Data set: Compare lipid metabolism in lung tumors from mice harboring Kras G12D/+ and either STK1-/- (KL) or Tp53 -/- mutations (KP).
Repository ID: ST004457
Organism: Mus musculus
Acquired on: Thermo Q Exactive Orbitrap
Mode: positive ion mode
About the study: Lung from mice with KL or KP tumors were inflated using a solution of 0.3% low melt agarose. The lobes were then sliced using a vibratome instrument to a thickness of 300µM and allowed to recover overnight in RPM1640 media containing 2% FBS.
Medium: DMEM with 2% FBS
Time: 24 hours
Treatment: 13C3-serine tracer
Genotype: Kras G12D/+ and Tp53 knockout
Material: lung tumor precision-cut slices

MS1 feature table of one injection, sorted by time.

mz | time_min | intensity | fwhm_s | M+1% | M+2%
548.610 | 1.66 | 7.7e5 | 8 | - | -
504.629 | 1.66 | 6.0e5 | 14 | - | -
280.151 | 1.67 | 2.6e6 | 7 | 15 | -
296.125 | 1.67 | 1.3e6 | 5 | 18 | -
266.136 | 1.67 | 9.2e5 | 9 | 17 | -
348.202 | 1.67 | 7.9e5 | 18 | - | -
396.782 | 1.67 | 7.6e5 | 14 | - | -
270.797 | 1.67 | 6.9e5 | 17 | - | -
422.239 | 1.68 | 2.3e6 | 21 | - | -
280.865 | 1.68 | 7.7e5 | 17 | - | -
564.584 | 1.68 | 5.6e5 | 12 | - | -
278.868 | 1.69 | 9.5e5 | 15 | - | -
392.229 | 1.69 | 8.8e5 | 17 | - | -
390.708 | 1.69 | 7.2e5 | 14 | - | -
362.868 | 1.69 | 5.9e5 | 18 | - | -
302.912 | 1.70 | 8.0e5 | 18 | - | -
502.829 | 1.70 | 7.2e5 | 16 | - | -
584.832 | 1.70 | 6.4e5 | 15 | - | -
323.171 | 1.70 | 6.1e5 | 21 | - | -
442.874 | 1.70 | 1.7e6 | 17 | - | -
418.829 | 1.70 | 9.2e5 | 14 | - | -
274.964 | 1.71 | 1.5e6 | 21 | - | -
463.015 | 1.71 | 1.2e6 | 29 | - | -
550.918 | 1.71 | 1.1e6 | 18 | - | -
279.145 | 1.71 | 7.0e5 | 23 | - | -
478.785 | 1.71 | 5.6e5 | 12 | - | -
420.826 | 1.72 | 1.1e6 | 15 | - | -
410.957 | 1.73 | 1.9e6 | 22 | 9 | -
254.983 | 1.73 | 1.5e6 | 34 | - | -
305.157 | 1.73 | 1.4e6 | 24 | - | -
606.880 | 1.73 | 8.9e5 | 14 | - | -
491.966 | 1.73 | 6.8e5 | 21 | - | -
500.832 | 1.73 | 6.8e5 | 15 | - | -
656.965 | 1.73 | 6.6e5 | 19 | - | -
422.823 | 1.73 | 5.5e5 | 13 | - | -
384.915 | 1.74 | 1.9e6 | 19 | - | -
492.960 | 1.74 | 1.9e6 | 23 | 11 | -
712.927 | 1.74 | 9.4e5 | 18 | - | -
272.794 | 1.74 | 9.3e5 | 20 | - | -
608.877 | 1.74 | 7.9e5 | 16 | - | -
271.002 | 1.74 | 6.5e5 | 34 | - | -
360.871 | 1.74 | 6.4e5 | 16 | - | -
496.929 | 1.74 | 6.0e5 | 15 | - | -
688.883 | 1.74 | 5.8e5 | 17 | - | -
408.960 | 1.75 | 5.7e6 | 22 | - | -
466.918 | 1.75 | 3.2e6 | 18 | 9 | 61
261.131 | 1.75 | 2.9e6 | 24 | - | -
548.921 | 1.75 | 1.9e6 | 18 | - | -
386.912 | 1.75 | 1.1e6 | 19 | - | -
458.848 | 1.75 | 9.1e5 | 17 | - | -
436.800 | 1.75 | 6.5e5 | 16 | - | -
490.963 | 1.76 | 6.0e6 | 23 | - | -
326.957 | 1.76 | 1.4e6 | 21 | - | -
630.924 | 1.76 | 1.3e6 | 19 | 15 | -
526.874 | 1.76 | 9.8e5 | 14 | - | -
627.021 | 1.76 | 6.9e5 | 27 | - | -
402.886 | 1.76 | 6.4e5 | 18 | - | -
542.848 | 1.76 | 5.8e5 | 15 | - | -
572.966 | 1.77 | 3.8e6 | 22 | - | -
654.969 | 1.77 | 2.1e6 | 21 | 18 | -
444.871 | 1.77 | 1.5e6 | 17 | - | -
524.877 | 1.77 | 1.0e6 | 16 | - | -
598.014 | 1.77 | 9.9e5 | 26 | 28 | -
426.931 | 1.77 | 8.5e5 | 19 | - | -
520.973 | 1.77 | 7.8e5 | 19 | - | -
540.851 | 1.77 | 5.8e5 | 17 | - | -
516.011 | 1.77 | 1.8e6 | 28 | - | -
484.889 | 1.77 | 9.9e5 | 17 | - | -
564.895 | 1.77 | 9.4e5 | 18 | - | -
265.112 | 1.77 | 7.3e5 | 35 | - | -
646.898 | 1.77 | 6.6e5 | 17 | - | -
278.899 | 1.77 | 6.3e5 | 19 | - | -
438.970 | 1.77 | 5.8e5 | 20 | - | -
679.013 | 1.78 | 2.6e6 | 26 | - | -
545.018 | 1.78 | 1.3e6 | 25 | 17 | -
574.962 | 1.78 | 1.2e6 | 21 | - | -
418.988 | 1.79 | 9.3e5 | 27 | - | -
632.921 | 1.79 | 8.5e5 | 17 | - | -
317.101 | 1.79 | 7.9e5 | 14 | - | -
290.938 | 1.79 | 7.1e5 | 19 | - | -
566.892 | 1.79 | 6.6e5 | 17 | - | -
518.803 | 1.79 | 6.0e5 | 16 | - | -
277.105 | 1.80 | 1.2e6 | 29 | - | -
400.889 | 1.80 | 9.4e5 | 19 | - | -
301.127 | 1.80 | 7.3e5 | 14 | - | -
506.937 | 1.81 | 2.3e6 | 21 | 13 | -
424.934 | 1.81 | 2.2e6 | 21 | - | -
276.902 | 1.81 | 1.6e6 | 19 | - | -
588.940 | 1.81 | 1.5e6 | 18 | - | -
482.892 | 1.81 | 1.3e6 | 19 | - | -
736.972 | 1.81 | 1.3e6 | 21 | 23 | 31
416.169 | 1.81 | 1.1e6 | 21 | 22 | -
397.171 | 1.81 | 1.1e6 | 17 | - | -
460.845 | 1.81 | 8.6e5 | 17 | - | -
354.024 | 1.81 | 7.0e5 | 21 | - | -
714.924 | 1.81 | 6.6e5 | 14 | - | -
392.105 | 1.82 | 3.6e6 | 18 | 12 | -
612.984 | 1.82 | 1.6e6 | 25 | - | -
553.168 | 1.82 | 1.5e6 | 20 | - | -
400.195 | 1.82 | 1.1e6 | 23 | 24 | -
500.991 | 1.82 | 9.2e5 | 28 | - | -
361.127 | 1.82 | 8.2e5 | 19 | - | -
474.108 | 1.82 | 7.4e5 | 15 | - | -
342.931 | 1.82 | 7.3e5 | 19 | - | -
444.221 | 1.82 | 7.2e5 | 23 | - | -
321.131 | 1.82 | 7.1e5 | 25 | - | -
409.963 | 1.82 | 5.7e5 | 18 | - | -
262.925 | 1.83 | 2.7e6 | 19 | - | -
298.025 | 1.83 | 1.3e6 | 25 | - | -
670.943 | 1.83 | 8.1e5 | 19 | - | -
298.064 | 1.84 | 5.5e6 | 21 | - | -
448.143 | 1.84 | 2.3e6 | 18 | 10 | -
326.056 | 1.84 | 1.6e6 | 28 | - | -
619.197 | 1.84 | 8.9e5 | 17 | - | -
508.934 | 1.84 | 8.4e5 | 21 | - | -
377.106 | 1.84 | 8.1e5 | 18 | - | -
449.981 | 1.84 | 6.1e5 | 27 | - | -
464.117 | 1.84 | 6.5e5 | 20 | - | -
316.027 | 1.84 | 6.4e5 | 22 | 26 | -
421.132 | 1.84 | 5.8e5 | 17 | - | -
407.095 | 1.84 | 5.7e5 | 18 | - | -
298.070 | 1.85 | 6.9e5 | 23 | - | -
391.121 | 1.86 | 2.2e6 | 17 | - | -
526.101 | 1.86 | 1.1e6 | 18 | 17 | -
408.079 | 1.86 | 9.1e5 | 17 | - | -
355.046 | 1.86 | 9.0e5 | 20 | - | -
284.009 | 1.86 | 7.2e5 | 23 | - | -
473.124 | 1.86 | 5.4e5 | 15 | - | -
366.975 | 1.87 | 4.0e6 | 29 | - | -
352.004 | 1.87 | 8.7e5 | 29 | - | -
328.035 | 1.87 | 8.3e5 | 24 | - | -
303.120 | 1.88 | 3.2e6 | 27 | - | -
302.074 | 1.88 | 2.5e6 | 20 | 10 | -
419.153 | 1.88 | 1.3e6 | 18 | - | -
448.978 | 1.89 | 5.7e6 | 28 | - | -
314.983 | 1.89 | 1.7e6 | 23 | 9 | -
694.987 | 1.89 | 7.6e5 | 23 | 26 | -
530.981 | 1.90 | 4.1e6 | 25 | 13 | -
340.072 | 1.90 | 1.7e6 | 27 | - | -
546.955 | 1.90 | 6.4e5 | 22 | - | -
363.098 | 1.91 | 1.0e6 | 19 | 18 | -
372.210 | 1.91 | 7.2e5 | 20 | - | -
444.098 | 1.91 | 1.5e6 | 18 | - | -
287.146 | 1.91 | 9.1e5 | 27 | - | -
464.952 | 1.91 | 9.0e5 | 26 | - | -
378.069 | 1.92 | 2.2e6 | 19 | - | -
324.040 | 1.93 | 5.5e5 | 27 | - | -
382.949 | 1.94 | 8.8e5 | 24 | - | -
460.195 | 1.94 | 6.9e5 | 22 | - | -
270.956 | 1.94 | 5.7e5 | 32 | - | -
300.946 | 1.95 | 1.9e6 | 27 | - | -
384.077 | 1.95 | 7.2e5 | 20 | - | -
295.115 | 1.95 | 6.7e5 | 37 | - | -
286.970 | 1.97 | 1.2e6 | 27 | - | -
285.995 | 1.98 | 5.6e5 | 32 | - | -
310.040 | 1.98 | 9.4e5 | 34 | - | -
531.002 | 1.99 | 6.6e5 | 30 | - | -
282.191 | 2.01 | 1.9e6 | 37 | - | -
311.089 | 2.01 | 9.9e5 | 35 | - | -
283.115 | 2.02 | 5.5e5 | 32 | - | -
299.089 | 2.05 | 6.1e5 | 34 | - | -
292.960 | 2.06 | 7.8e5 | 29 | - | -
260.123 | 2.11 | 5.6e5 | 24 | - | -
357.131 | 2.19 | 7.0e5 | 34 | - | -
328.069 | 2.36 | 7.5e5 | 27 | - | -
266.100 | 2.36 | 6.2e5 | 29 | - | -
307.140 | 2.40 | 6.6e5 | 32 | - | -
307.069 | 2.43 | 7.9e5 | 24 | 13 | -
344.984 | 2.46 | 8.1e5 | 82 | - | -
286.140 | 2.48 | 2.2e6 | 31 | 13 | -
291.095 | 2.48 | 1.5e6 | 28 | - | -
269.134 | 2.55 | 9.0e5 | 29 | - | -
268.131 | 2.60 | 4.7e6 | 32 | - | -
274.139 | 2.62 | 1.8e6 | 30 | 14 | -
277.058 | 2.65 | 6.8e5 | 29 | 13 | 10
261.085 | 2.68 | 3.2e6 | 30 | 13 | -
256.129 | 2.73 | 1.6e6 | 33 | - | -
377.074 | 2.73 | 6.1e5 | 36 | - | -
361.100 | 2.81 | 8.6e5 | 40 | - | -
356.145 | 2.82 | 2.2e6 | 42 | - | -
262.982 | 2.84 | 6.3e5 | 110 | - | -
312.155 | 2.90 | 5.5e5 | 38 | - | -
305.111 | 3.24 | 1.4e6 | 30 | 14 | -
300.155 | 3.27 | 5.5e6 | 35 | 15 | -
275.100 | 3.28 | 5.6e5 | 33 | - | -
270.145 | 3.35 | 1.7e6 | 35 | - | -
386.192 | 3.35 | 6.3e5 | 38 | - | -
301.223 | 3.64 | 6.2e5 | 23 | 15 | -
391.090 | 3.71 | 5.8e5 | 19 | - | -
375.116 | 3.73 | 1.2e6 | 27 | 18 | 2
334.186 | 3.77 | 8.9e5 | 53 | - | -
264.157 | 3.83 | 1.7e6 | 30 | 13 | -
272.112 | 3.88 | 7.9e5 | 27 | 13 | -
436.135 | 3.91 | 1.0e6 | 28 | 20 | -
289.157 | 3.91 | 7.8e5 | 23 | - | -
304.128 | 3.92 | 1.1e6 | 22 | - | -
288.154 | 3.94 | 6.1e6 | 22 | - | -
371.164 | 3.94 | 1.0e6 | 29 | 10 | -
303.239 | 3.95 | 8.6e5 | 31 | - | -
283.150 | 3.98 | 1.0e6 | 25 | - | -
